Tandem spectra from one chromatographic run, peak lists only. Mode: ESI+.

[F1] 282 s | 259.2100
strong (>30%): 241.175 175.100
medium (5-30%): 161.168 231.163 159.167 173.207 203.185 185.155 199.156
weak (<5%): 189.209

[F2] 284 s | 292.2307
strong (>30%): 275.165
medium (5-30%): 274.130 257.162 194.087 184.042 239.223

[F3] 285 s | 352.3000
strong (>30%): 190.863 194.116 118.933

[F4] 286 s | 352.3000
strong (>30%): 294.212 335.202
medium (5-30%): 238.171 334.192 307.300 194.188 282.194 324.277 278.295 113.143

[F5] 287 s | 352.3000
strong (>30%): 294.285 335.146 238.160 334.345
medium (5-30%): 307.236 289.163 278.150 194.212 282.168 295.312

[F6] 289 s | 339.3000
strong (>30%): 321.257 168.176
medium (5-30%): 304.230 267.196 322.242 318.196 237.110 233.243 277.147 237.989

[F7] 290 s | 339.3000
strong (>30%): 294.243 321.278 276.282 322.311
medium (5-30%): 293.122 303.208 283.183 307.229 298.267 267.285

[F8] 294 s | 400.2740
strong (>30%): 300.176 355.321 323.224 337.337 368.143 382.330 299.241 290.234
medium (5-30%): 383.344 267.261

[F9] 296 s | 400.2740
strong (>30%): 355.251 337.327 300.202 323.290 368.306 382.357 299.203 290.266 383.305
medium (5-30%): 390.897

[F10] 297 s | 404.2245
strong (>30%): 359.313 386.313 341.231
medium (5-30%): 387.302 317.321 185.139 327.311 344.381 323.284 369.367

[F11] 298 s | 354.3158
strong (>30%): 337.252 336.289 103.072 309.237 175.135 266.954
medium (5-30%): 313.000 231.192 312.102 298.280

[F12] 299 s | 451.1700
strong (>30%): 244.919 395.065
medium (5-30%): 198.996

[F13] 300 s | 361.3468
strong (>30%): 343.279 331.127 358.754 281.253 165.034 196.149 235.730 293.125 330.393

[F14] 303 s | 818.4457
strong (>30%): 801.340 800.407 809.773
medium (5-30%): 792.907 806.468 755.721 387.365 377.077 492.832 635.247

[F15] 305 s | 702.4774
strong (>30%): 316.241
medium (5-30%): 387.213 298.299 660.336 642.107 531.085 685.313 684.421 315.311 655.349

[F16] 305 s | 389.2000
strong (>30%): 333.139 332.137
medium (5-30%): 389.203 175.017 277.076
weak (<5%): 233.086

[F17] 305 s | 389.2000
strong (>30%): 333.092 332.140
medium (5-30%): 331.139

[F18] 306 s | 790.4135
strong (>30%): 773.462 772.517
medium (5-30%): 746.550 591.297 549.364 605.676 774.127 760.600 768.955 745.286

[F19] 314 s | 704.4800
strong (>30%): 318.296 687.447 317.294 299.298 316.372 663.727 555.188
medium (5-30%): 283.219 688.330 300.239

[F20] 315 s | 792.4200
strong (>30%): 775.551 599.555
medium (5-30%): 338.277 233.123 756.403 175.034 291.192 407.296 523.428 349.237

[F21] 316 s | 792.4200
strong (>30%): 775.570 599.663
medium (5-30%): 338.407 291.181 233.156 349.255 774.663 407.384 651.651 351.250

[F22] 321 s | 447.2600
strong (>30%): 388.209 387.107 431.159
medium (5-30%): 429.232 430.193 415.258 402.287 338.182
weak (<5%): 401.322

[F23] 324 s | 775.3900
strong (>30%): 388.211 387.253 389.213 331.142
medium (5-30%): 332.175 656.614 758.412 333.186 757.411
weak (<5%): 390.462

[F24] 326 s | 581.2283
strong (>30%): 195.038
medium (5-30%): 116.969 525.185 393.089

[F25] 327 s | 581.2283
strong (>30%): 194.973 525.202
medium (5-30%): 563.373

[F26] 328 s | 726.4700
strong (>30%): 709.463 708.291 339.377
medium (5-30%): 364.393 668.546 718.211 663.456 691.510 710.080 650.519

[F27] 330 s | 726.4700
strong (>30%): 708.481 709.448 630.172 681.477 663.537 695.635 352.417
medium (5-30%): 403.227 673.321 376.140

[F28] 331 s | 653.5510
strong (>30%): 636.343
medium (5-30%): 463.196 635.177 597.180 550.319 583.306 491.087 267.200 518.439 598.149

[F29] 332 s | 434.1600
strong (>30%): 389.174
medium (5-30%): 377.029 378.057 388.187 321.008 279.071 280.087 245.035 322.014

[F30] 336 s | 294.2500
strong (>30%): 277.219
medium (5-30%): 259.208 249.224 179.145 167.145 137.061
weak (<5%): 241.198 231.213

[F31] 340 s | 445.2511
strong (>30%): 337.247 429.161 177.189
medium (5-30%): 409.193 428.426 413.314 399.309 400.348 387.468 355.269

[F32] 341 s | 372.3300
strong (>30%): 327.103 356.018 355.197 354.191 309.172
medium (5-30%): 323.234 295.172 336.273 260.240 316.334

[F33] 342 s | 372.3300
strong (>30%): 327.177 356.098 355.233 309.177 354.127 323.191
medium (5-30%): 260.224 259.317 336.209 295.171

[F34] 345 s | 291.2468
strong (>30%): 273.119 274.286 193.152
medium (5-30%): 259.118 245.119 203.096 263.179 255.275 151.111 235.162

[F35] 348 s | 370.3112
strong (>30%): 328.085 181.028 334.241
medium (5-30%): 92.027 353.262 267.006 142.124 119.134 259.728 97.054

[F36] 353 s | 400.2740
strong (>30%): 323.149 355.263 382.323 368.316 337.267 300.146
medium (5-30%): 326.334 299.154 383.352 313.316

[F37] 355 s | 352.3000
strong (>30%): 335.191 334.227 194.048 294.203 289.247 195.135 307.147
medium (5-30%): 320.144 165.144 317.238

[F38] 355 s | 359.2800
strong (>30%): 305.181 116.054
medium (5-30%): 203.113 189.096 160.153 315.760 335.320 131.086

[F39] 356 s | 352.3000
strong (>30%): 194.067 335.250 294.245 334.208 195.065
medium (5-30%): 307.186 320.219 296.191 289.138 224.141

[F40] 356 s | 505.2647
strong (>30%): 108.046
medium (5-30%): 279.797 330.917 185.145 112.982 317.016 334.900 104.107 228.254

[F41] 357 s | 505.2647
strong (>30%): 487.423 488.370 447.283 473.319 449.219
medium (5-30%): 461.259 474.164 443.455 442.320 445.293

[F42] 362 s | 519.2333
strong (>30%): 519.232 369.186 331.134
medium (5-30%): 463.169 387.197 181.028 151.053 133.043 313.123 451.169

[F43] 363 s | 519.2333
strong (>30%): 369.171 464.195 387.185 463.207 331.122
medium (5-30%): 451.178 388.196 501.361 370.098 332.058

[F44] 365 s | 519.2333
strong (>30%): 369.169 464.161 387.268 463.161 331.111
medium (5-30%): 451.221 501.319 388.268 370.130 502.330

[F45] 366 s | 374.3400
strong (>30%): 329.269 357.280 356.248 255.095 358.131 342.256
medium (5-30%): 311.220 336.297 293.246 343.157

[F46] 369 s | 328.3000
strong (>30%): 98.985 192.148 174.138 210.159 275.204
medium (5-30%): 238.154 209.155 116.055 173.136 95.087

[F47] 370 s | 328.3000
strong (>30%): 253.061 310.254 311.217 283.234 250.935 292.194 251.983
medium (5-30%): 210.144 264.260 293.331

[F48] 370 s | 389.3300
strong (>30%): 333.140
medium (5-30%): 332.137 343.266 280.237 175.017 297.259
weak (<5%): 176.020 277.074

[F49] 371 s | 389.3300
strong (>30%): 297.234 279.227 344.198 333.141 343.273
medium (5-30%): 296.260 278.270 332.119 371.222 295.251

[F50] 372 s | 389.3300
strong (>30%): 297.238 279.234 344.234 343.281 333.116
medium (5-30%): 278.245 296.253 332.108 295.196 371.264

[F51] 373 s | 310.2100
strong (>30%): 292.191 293.195
medium (5-30%): 254.160
weak (<5%): 275.194 278.189

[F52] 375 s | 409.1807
strong (>30%): 377.070 409.184 331.091
medium (5-30%): 391.227 349.138 337.217 353.133

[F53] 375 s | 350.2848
strong (>30%): 219.176 333.238 322.143 174.151 110.013 225.820 214.828 92.911 145.866

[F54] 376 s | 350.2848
strong (>30%): 332.244 292.203 333.212 305.126
medium (5-30%): 315.269 318.221 278.208 314.304 287.220 290.214

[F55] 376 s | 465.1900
strong (>30%): 433.159 331.134 387.197 377.095
medium (5-30%): 465.185 409.121 369.186 313.123 321.032 117.011

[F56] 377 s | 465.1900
strong (>30%): 433.141 387.160 409.082
medium (5-30%): 436.138
weak (<5%): 447.325

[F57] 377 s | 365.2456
strong (>30%): 318.244 365.245
medium (5-30%): 334.239 221.128 234.149 220.133 179.130 264.160

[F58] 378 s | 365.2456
strong (>30%): 318.241 334.237
medium (5-30%): 347.223 307.276 221.088 318.967 234.182 265.185
weak (<5%): 333.151

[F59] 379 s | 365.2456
strong (>30%): 318.228 334.217
medium (5-30%): 307.190 347.236 221.187 265.186 234.128 333.131 318.878

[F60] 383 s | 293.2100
strong (>30%): 293.214
medium (5-30%): 275.204 276.207 223.136 247.208
weak (<5%): 261.114 163.113 165.129 149.097 258.195

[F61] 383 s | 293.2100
strong (>30%): 275.202 276.165 258.173
medium (5-30%): 170.092 223.171 171.120 261.143 247.131 160.130 265.147

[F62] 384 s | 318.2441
strong (>30%): 301.213 300.159
medium (5-30%): 273.275 290.207 286.184 283.215 220.173 185.099
weak (<5%): 199.179 246.166

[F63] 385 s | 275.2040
strong (>30%): 247.152 257.127
medium (5-30%): 229.175 239.182 193.105 219.100 191.063 258.209 175.092 215.169

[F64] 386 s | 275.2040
strong (>30%): 247.162 257.167
medium (5-30%): 219.146 191.102 239.236 258.178 229.217 215.074 173.074 177.062

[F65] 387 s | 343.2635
strong (>30%): 195.096 325.188 294.198
medium (5-30%): 208.054 290.212 295.151 271.191 200.214 153.124 243.151

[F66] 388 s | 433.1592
strong (>30%): 377.103 321.025 279.105
medium (5-30%): 388.254 244.978 215.112 223.039 387.174 335.179

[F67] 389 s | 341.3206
strong (>30%): 269.154 323.195
medium (5-30%): 287.117

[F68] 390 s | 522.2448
strong (>30%): 451.169 395.106 433.159
medium (5-30%): 480.196 377.096 387.197 424.133 331.134 165.033

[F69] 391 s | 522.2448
strong (>30%): 480.188 493.179
medium (5-30%): 466.129 451.117

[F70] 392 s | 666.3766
strong (>30%): 621.316 509.190
medium (5-30%): 565.253 335.180 279.117 453.127 271.208
weak (<5%): 433.158 223.053

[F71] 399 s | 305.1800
strong (>30%): 288.199 305.177
medium (5-30%): 245.119 245.156 273.116

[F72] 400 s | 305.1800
strong (>30%): 288.167 287.170 277.121 245.152 273.111 249.137
medium (5-30%): 151.137 259.141 269.256 261.233

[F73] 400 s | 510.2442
strong (>30%): 433.159 465.185 387.197 331.134
medium (5-30%): 409.122 377.095 369.186

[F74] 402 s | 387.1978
strong (>30%): 331.134
medium (5-30%): 175.017 387.202 275.071 231.080

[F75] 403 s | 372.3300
strong (>30%): 356.119 354.247 355.206 327.120 323.186
medium (5-30%): 309.225 260.159 341.198 337.207 340.328

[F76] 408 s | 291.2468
strong (>30%): 274.326 273.292 245.189
medium (5-30%): 179.160 263.252 163.045 228.222 205.010 147.131 259.271

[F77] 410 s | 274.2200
strong (>30%): 257.168
medium (5-30%): 239.150 256.255 246.292 138.082 215.213 232.179

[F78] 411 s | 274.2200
strong (>30%): 257.155
medium (5-30%): 239.159 256.095 246.180 138.057 242.154 173.190 215.092

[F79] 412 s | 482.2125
strong (>30%): 465.224 464.399 426.096
medium (5-30%): 437.252 453.331 419.263 450.283 401.239 452.265 397.151

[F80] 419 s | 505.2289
strong (>30%): 487.324 488.315 449.166 486.380 441.285 473.295
medium (5-30%): 442.396 459.304 445.427 447.407

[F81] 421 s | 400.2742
strong (>30%): 323.167 368.261 382.238 355.190 337.359 300.308
medium (5-30%): 383.341 299.248 267.126 319.331

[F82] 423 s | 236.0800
strong (>30%): 219.049 218.201
medium (5-30%): 194.026 95.087 219.176 198.190 193.021 224.966 218.076 94.115

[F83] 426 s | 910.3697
strong (>30%): 891.897 478.353 739.290 514.347 462.068 834.487 637.273 464.179 357.116 761.713

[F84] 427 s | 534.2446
strong (>30%): 465.163 517.354 506.264
medium (5-30%): 516.428 476.377 475.410 515.582 478.258 451.235 505.498

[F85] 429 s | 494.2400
strong (>30%): 449.180 393.117 433.158 465.184 387.198 392.115
medium (5-30%): 448.178 331.135 409.122 377.096

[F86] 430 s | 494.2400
strong (>30%): 449.198
medium (5-30%): 465.216 448.175 476.417 477.334 452.292
weak (<5%): 450.018 439.414

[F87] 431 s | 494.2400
strong (>30%): 449.122 465.216
medium (5-30%): 448.075 476.208 477.328 439.341
weak (<5%): 452.270 485.761 459.365 462.218

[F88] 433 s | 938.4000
strong (>30%): 921.659 920.428 515.402 856.928 853.411 492.190 743.750
medium (5-30%): 729.648 555.414 237.174

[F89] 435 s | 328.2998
strong (>30%): 311.201 253.077 310.230 251.034
medium (5-30%): 283.188 252.081 293.306 296.225 292.132 319.351

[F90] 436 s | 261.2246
strong (>30%): 243.178
medium (5-30%): 163.116 149.127 177.124 135.030 233.254 161.125 173.173 147.146 187.233

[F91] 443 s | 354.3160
strong (>30%): 103.077
medium (5-30%): 319.100 285.013
weak (<5%): 119.072 163.134

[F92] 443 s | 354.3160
strong (>30%): 103.036 337.191 175.117 336.199 309.251
medium (5-30%): 322.269 267.063 319.245 291.303 282.289

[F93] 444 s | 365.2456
strong (>30%): 318.244 239.139 365.244
medium (5-30%): 334.239 221.129 250.144 165.114
weak (<5%): 207.112 208.133

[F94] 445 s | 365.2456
strong (>30%): 334.202 318.220 239.096
medium (5-30%): 347.210 333.148 278.327 319.176
weak (<5%): 250.130 348.243

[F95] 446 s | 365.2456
strong (>30%): 334.238 318.248 239.122
medium (5-30%): 347.240 333.203 278.319 348.276 247.117
weak (<5%): 319.203 329.276

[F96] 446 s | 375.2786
strong (>30%): 357.127 358.134
medium (5-30%): 360.113 343.110 195.083 329.251 319.113 263.051 347.265 359.138

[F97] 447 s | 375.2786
strong (>30%): 357.164 170.126 329.171
medium (5-30%): 358.200 330.253 319.121 343.140 312.269 359.120 315.222

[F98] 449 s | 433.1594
strong (>30%): 377.036 320.968 279.032
medium (5-30%): 433.162 215.087 244.927 222.999 335.141 388.246

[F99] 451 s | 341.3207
strong (>30%): 323.248 278.255 295.271 267.268
medium (5-30%): 309.262 285.189 324.251 296.288 241.241 253.179

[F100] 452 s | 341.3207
strong (>30%): 278.228 323.237 269.238 267.123 285.142 309.244 295.197
medium (5-30%): 296.228 197.101 324.301

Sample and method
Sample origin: Mus musculus
Acquired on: LTQ Orbitrap Velos
Preparation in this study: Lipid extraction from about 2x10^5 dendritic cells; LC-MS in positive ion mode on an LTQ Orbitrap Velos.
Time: 4 h
Material: dendritic cells
Method: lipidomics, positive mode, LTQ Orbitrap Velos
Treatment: mock inoculum
Title: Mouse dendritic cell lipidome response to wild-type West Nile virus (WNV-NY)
